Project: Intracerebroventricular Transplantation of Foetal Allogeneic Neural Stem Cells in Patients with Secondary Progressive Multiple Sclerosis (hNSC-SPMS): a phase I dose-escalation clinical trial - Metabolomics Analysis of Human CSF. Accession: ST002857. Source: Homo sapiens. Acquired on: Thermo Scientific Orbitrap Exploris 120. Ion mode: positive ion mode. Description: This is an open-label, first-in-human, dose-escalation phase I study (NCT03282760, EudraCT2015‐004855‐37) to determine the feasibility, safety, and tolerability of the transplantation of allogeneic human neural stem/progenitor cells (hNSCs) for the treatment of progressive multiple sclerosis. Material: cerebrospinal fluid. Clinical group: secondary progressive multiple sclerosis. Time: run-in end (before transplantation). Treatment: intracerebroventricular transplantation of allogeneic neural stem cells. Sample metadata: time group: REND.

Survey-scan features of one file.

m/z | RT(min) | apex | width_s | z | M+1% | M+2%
247.0424 | 0.71 | 3.4e6 | 1 | 1 | 8 | -
451.0070 | 0.71 | 2.6e6 | 1 | - | - | -
327.0798 | 0.71 | 2.2e6 | 1 | - | - | -
218.1386 | 0.71 | 2.1e6 | 1 | - | - | -
150.0583 | 0.71 | 2.0e6 | 1 | - | - | -
293.2434 | 0.71 | 1.8e6 | 1 | 1 | 14 | -
262.1284 | 0.71 | 1.8e6 | 1 | - | - | -
305.0978 | 0.71 | 1.3e6 | 1 | - | - | -
221.0031 | 0.71 | 1.1e6 | 1 | - | - | -
267.0586 | 0.71 | 1.1e6 | 1 | - | - | -
230.1862 | 0.71 | 1.1e6 | 1 | - | - | -
173.0420 | 0.71 | 1.0e6 | 1 | - | - | -
165.0546 | 0.71 | 9.9e5 | 1 | - | - | -
132.1019 | 0.71 | 1.8e7 | 1 | 1 | 6 | -
118.0864 | 0.71 | 1.5e7 | 1 | 1 | 5 | 4
130.0500 | 0.71 | 7.5e6 | 1 | 1 | 4 | -
173.0784 | 0.71 | 3.0e6 | 1 | 1 | 6 | -
261.0580 | 0.71 | 2.7e6 | 1 | 1 | 8 | -
86.0965 | 0.71 | 2.6e6 | 1 | - | - | -
72.0807 | 0.71 | 1.4e6 | 1 | - | - | -
166.0862 | 0.71 | 4.8e6 | 1 | 1 | 12 | -
217.1046 | 0.72 | 6.9e6 | 2 | 1 | 10 | 1
195.1227 | 0.72 | 1.1e6 | 2 | 1 | 9 | -
74.0964 | 0.72 | 9.8e5 | 3 | - | - | -
403.2327 | 0.72 | 4.1e6 | 68 | - | - | -
261.1308 | 0.75 | 1.0e6 | 3 | 1 | 10 | -
172.9770 | 0.87 | 1.9e6 | 6 | 1 | 2 | 1
204.1230 | 0.89 | 1.0e6 | 2 | 1 | 10 | -
169.0356 | 0.90 | 3.4e6 | 1 | 1 | 6 | -
150.0583 | 0.90 | 2.4e6 | 1 | 1 | 2 | -
215.0161 | 0.91 | 3.9e7 | 1 | 1 | 7 | 1
437.9728 | 0.91 | 2.3e6 | 1 | 1 | 30 | -
210.0608 | 0.91 | 2.2e6 | 1 | - | - | -
129.0184 | 0.91 | 1.3e6 | 1 | - | - | -
166.0532 | 0.91 | 1.2e6 | 1 | - | - | -
287.9801 | 0.91 | 1.2e6 | 1 | 1 | 7 | 41
335.9775 | 0.91 | 1.1e6 | 1 | 1 | 9 | -
407.0432 | 0.91 | 9.9e5 | 1 | - | - | -
137.0459 | 0.91 | 8.5e5 | 1 | - | - | -
371.1013 | 0.91 | 1.7e6 | 67 | 1 | 24 | -
242.9825 | 0.91 | 1.5e6 | 2 | 1 | 7 | -
331.2844 | 0.91 | 1.4e6 | 66 | 1 | 21 | -
404.2361 | 0.91 | 8.7e5 | 68 | - | - | -
177.1022 | 0.92 | 9.1e6 | 1 | 1 | 11 | -
182.0811 | 0.92 | 8.4e6 | 2 | 1 | 9 | -
130.0500 | 0.92 | 6.1e6 | 1 | 1 | 5 | -
171.1492 | 0.92 | 2.9e6 | 1 | 1 | 9 | -
165.0546 | 0.92 | 1.6e6 | 2 | 1 | 10 | -
145.0496 | 0.92 | 8.3e5 | 62 | - | - | -
172.9770 | 0.96 | 2.0e6 | 8 | 1 | 4 | -
132.1020 | 1.00 | 1.1e7 | 8 | 1 | 7 | -
86.0966 | 1.00 | 1.5e6 | 8 | - | - | -
232.9801 | 1.13 | 1.1e6 | 7 | 1 | 5 | 4
99.5124 | 1.24 | 2.0e6 | 60 | - | - | -
90.5260 | 1.43 | 9.5e5 | 59 | - | - | -
158.9613 | 1.44 | 3.2e6 | 47 | - | - | -
166.0862 | 1.47 | 6.1e6 | 14 | 1 | 10 | -
100.0759 | 1.59 | 3.2e6 | 21 | - | - | -
186.9562 | 1.72 | 1.1e6 | 45 | 1 | 5 | -
217.1046 | 1.73 | 3.1e6 | 2 | 1 | 8 | -
195.1227 | 1.73 | 1.0e6 | 2 | 1 | 8 | -
384.1151 | 1.74 | 2.4e6 | 1 | 1 | 15 | -
261.1308 | 1.77 | 1.8e7 | 1 | 1 | 11 | -
239.1489 | 1.77 | 1.1e7 | 1 | 1 | 10 | -
207.1104 | 1.77 | 3.1e6 | 1 | 1 | 10 | -
185.1284 | 1.77 | 3.1e6 | 1 | 1 | 8 | -
256.1755 | 1.77 | 2.0e6 | 1 | 1 | 10 | -
284.2068 | 1.77 | 1.4e6 | 1 | 1 | 12 | -
170.1176 | 1.78 | 1.5e7 | 1 | 1 | 10 | -
192.0994 | 1.78 | 2.5e6 | 1 | 1 | 8 | -
172.1331 | 1.78 | 5.2e7 | 1 | 1 | 10 | -
205.0971 | 1.78 | 2.6e7 | 1 | 1 | 12 | -
188.0705 | 1.78 | 2.1e7 | 1 | 1 | 11 | -
733.3317 | 1.78 | 3.7e6 | 1 | 2 | 73 | -
154.1227 | 1.78 | 3.3e6 | 1 | 1 | 10 | -
425.2147 | 1.78 | 9.6e5 | 7 | 1 | 22 | 4
305.1571 | 1.79 | 7.5e6 | 1 | 1 | 13 | -
181.0720 | 1.79 | 4.6e6 | 1 | 1 | 7 | -
300.2017 | 1.79 | 4.2e6 | 1 | 1 | 12 | -
283.1752 | 1.79 | 3.9e6 | 1 | 1 | 14 | -
144.9822 | 1.79 | 2.7e6 | 3 | 1 | 5 | 46
74.0964 | 1.79 | 1.3e6 | 2 | - | - | -
95.0605 | 1.79 | 3.0e6 | 1 | 1 | 4 | -
344.2280 | 1.79 | 3.2e6 | 1 | - | - | -
349.1833 | 1.79 | 2.7e6 | 1 | - | - | -
327.2014 | 1.79 | 1.3e6 | 1 | - | - | -
247.1442 | 1.80 | 1.1e6 | 1 | - | - | -
246.1700 | 1.80 | 1.0e6 | 1 | - | - | -
130.1591 | 1.80 | 9.0e5 | 2 | - | - | -
231.1203 | 1.80 | 1.7e6 | 1 | - | - | -
209.1383 | 1.80 | 8.4e5 | 1 | - | - | -
241.2037 | 1.83 | 1.1e6 | 1 | - | - | -
195.0877 | 1.83 | 4.3e6 | 1 | - | - | -
229.1047 | 1.83 | 1.5e6 | 1 | - | - | -
180.0995 | 1.84 | 2.9e6 | 1 | - | - | -
215.1254 | 1.84 | 1.8e6 | 1 | - | - | -
158.1176 | 1.84 | 1.1e6 | 1 | - | - | -
158.9614 | 1.84 | 1.1e6 | 2 | - | - | -
202.0475 | 1.84 | 2.7e6 | 1 | - | - | -
163.0390 | 1.84 | 1.6e6 | 1 | - | - | -
170.1176 | 1.84 | 9.5e5 | 1 | - | - | -
156.1019 | 1.84 | 3.0e6 | 1 | - | - | -
210.1101 | 1.84 | 9.6e5 | 1 | - | - | -
273.1309 | 1.85 | 3.1e6 | 1 | - | - | -
289.1622 | 1.85 | 1.0e6 | 2 | - | - | -
171.0992 | 1.85 | 1.3e6 | 1 | - | - | -
171.0992 | 1.88 | 1.9e6 | 1 | - | - | -
194.1151 | 1.89 | 4.1e7 | 1 | 1 | 10 | -
172.1332 | 1.89 | 3.0e7 | 1 | 1 | 10 | -
155.1067 | 1.89 | 2.8e6 | 1 | 1 | 9 | -
173.1172 | 1.89 | 2.0e6 | 1 | 1 | 11 | -
109.1014 | 1.89 | 1.3e6 | 1 | - | - | -
239.0890 | 1.89 | 1.0e6 | 1 | - | - | -
112.0181 | 1.89 | 8.6e5 | 20 | - | - | -
98.5122 | 1.89 | 5.3e6 | 16 | - | - | -
113.9639 | 1.89 | 1.2e6 | 9 | - | - | -
403.2327 | 1.89 | 3.9e6 | 14 | 1 | 22 | -
111.0204 | 1.89 | 2.2e6 | 19 | 1 | 3 | 6
74.0964 | 1.89 | 1.2e6 | 3 | - | - | -
273.1673 | 1.90 | 4.1e6 | 1 | 1 | 12 | -
251.1854 | 1.90 | 1.0e6 | 1 | 1 | 12 | -
371.1013 | 1.90 | 8.4e5 | 16 | - | - | -
283.1152 | 1.91 | 1.4e6 | 1 | - | - | -
208.1308 | 1.91 | 1.0e6 | 1 | - | - | -
274.1050 | 1.92 | 1.9e6 | 1 | 1 | 14 | -
252.1231 | 1.92 | 1.2e6 | 1 | 1 | 13 | -
425.2148 | 1.92 | 1.4e6 | 19 | - | - | -
182.9851 | 1.93 | 2.1e6 | 2 | 1 | 5 | 12
141.9587 | 1.93 | 9.0e5 | 1 | - | - | -
167.0554 | 1.94 | 6.2e6 | 1 | 1 | 4 | 7
149.0449 | 1.94 | 4.9e6 | 1 | 1 | 4 | 7
190.0714 | 1.94 | 3.1e6 | 1 | 1 | 6 | 6
186.1488 | 1.94 | 1.5e6 | 1 | 1 | 9 | -
89.5069 | 1.94 | 3.1e6 | 18 | - | - | -
208.1308 | 1.94 | 3.0e6 | 1 | 1 | 10 | -
331.2092 | 1.94 | 1.8e6 | 1 | 1 | 18 | -
154.9902 | 1.94 | 1.2e6 | 13 | 1 | 4 | -
144.9822 | 1.95 | 7.1e6 | 13 | - | - | -
163.1329 | 1.95 | 1.3e6 | 1 | 1 | 8 | -
185.1148 | 1.96 | 7.0e6 | 1 | 1 | 8 | -
146.9804 | 1.96 | 3.5e6 | 13 | 1 | 4 | -
220.1308 | 1.96 | 1.9e6 | 1 | 1 | 10 | -
257.1360 | 1.96 | 1.6e6 | 1 | - | - | -
239.0890 | 1.96 | 1.0e6 | 1 | - | - | -
110.0202 | 1.96 | 6.9e6 | 15 | - | - | -
229.1410 | 1.97 | 2.2e6 | 1 | 1 | 10 | -
114.0735 | 1.97 | 1.2e7 | 2 | 1 | 5 | 4
264.1570 | 1.97 | 8.4e5 | 1 | - | - | -
233.0784 | 1.98 | 1.3e7 | 1 | 1 | 12 | -
274.2741 | 1.98 | 3.4e6 | 1 | 1 | 17 | -
149.0597 | 1.98 | 1.2e6 | 1 | - | - | -
216.1958 | 1.99 | 1.5e6 | 1 | 1 | 14 | -
238.1777 | 1.99 | 8.9e5 | 1 | - | - | -
222.1465 | 2.00 | 7.7e6 | 1 | 1 | 11 | -
200.1645 | 2.00 | 4.3e6 | 1 | 1 | 13 | -
226.1802 | 2.00 | 3.0e6 | 1 | - | - | -
244.1908 | 2.00 | 2.8e6 | 1 | 1 | 14 | -
266.1727 | 2.00 | 1.8e6 | 1 | - | - | -
387.2742 | 2.01 | 9.3e5 | 2 | 1 | 25 | -
427.2667 | 2.01 | 4.6e6 | 2 | 1 | 23 | 3
234.1465 | 2.01 | 1.9e6 | 1 | 1 | 10 | -
212.1645 | 2.01 | 8.6e5 | 1 | - | - | -
178.0993 | 2.02 | 3.0e6 | 1 | 1 | 7 | 35
315.1779 | 2.02 | 1.9e6 | 1 | 1 | 16 | -
213.1097 | 2.04 | 3.2e6 | 2 | 1 | 8 | -
381.1309 | 2.04 | 1.5e6 | 1 | - | - | -
236.1621 | 2.05 | 4.2e6 | 2 | 1 | 13 | -
776.2329 | 2.05 | 3.8e6 | 8 | 1 | 69 | 53
214.1801 | 2.05 | 3.1e6 | 2 | 1 | 12 | -
295.2268 | 2.06 | 1.9e6 | 2 | 1 | 21 | -
227.1642 | 2.06 | 9.7e5 | 1 | 1 | 13 | -
144.1384 | 2.06 | 9.6e5 | 1 | - | - | -
353.2299 | 2.07 | 4.4e6 | 1 | 1 | 20 | 1
331.2480 | 2.07 | 3.7e6 | 1 | 1 | 21 | -
313.2374 | 2.07 | 8.5e5 | 2 | 1 | 18 | -
299.1102 | 2.07 | 6.1e6 | 1 | 1 | 12 | -
427.2667 | 2.07 | 4.2e6 | 1 | 1 | 23 | -
405.2848 | 2.07 | 9.5e5 | 1 | - | - | -
781.1882 | 2.08 | 5.0e6 | 9 | 1 | 68 | 53
261.1097 | 2.10 | 1.3e7 | 1 | 1 | 14 | 1
228.1958 | 2.11 | 1.7e7 | 1 | 1 | 14 | 1
250.1777 | 2.11 | 1.6e7 | 1 | 1 | 14 | 1
213.1461 | 2.11 | 3.8e6 | 1 | 1 | 11 | -
226.9514 | 2.12 | 9.8e6 | 1 | 1 | 3 | 1
182.9851 | 2.12 | 4.1e6 | 1 | 1 | 5 | 10
262.1778 | 2.12 | 2.4e6 | 1 | - | - | -
141.9586 | 2.12 | 1.7e6 | 1 | - | - | -
216.9227 | 2.12 | 1.3e6 | 1 | - | - | -
445.1202 | 2.12 | 1.2e6 | 1 | 1 | 32 | 19
430.9138 | 2.12 | 1.2e6 | 1 | 1 | 6 | -
240.1958 | 2.12 | 1.1e6 | 1 | 1 | 15 | -
135.0030 | 2.12 | 9.0e5 | 1 | - | - | -
223.0636 | 2.12 | 6.8e7 | 1 | 1 | 3 | 11
224.0633 | 2.12 | 8.6e6 | 1 | 1 | 8 | 7
90.9768 | 2.12 | 7.5e6 | 1 | - | - | -
158.9641 | 2.12 | 3.5e6 | 1 | 1 | 8 | -
362.9265 | 2.12 | 1.5e6 | 1 | 1 | 6 | -
248.0589 | 2.12 | 1.2e6 | 1 | 1 | 7 | 9
264.0902 | 2.12 | 1.2e6 | 1 | 1 | 9 | 8
294.9389 | 2.12 | 1.0e6 | 1 | - | - | -
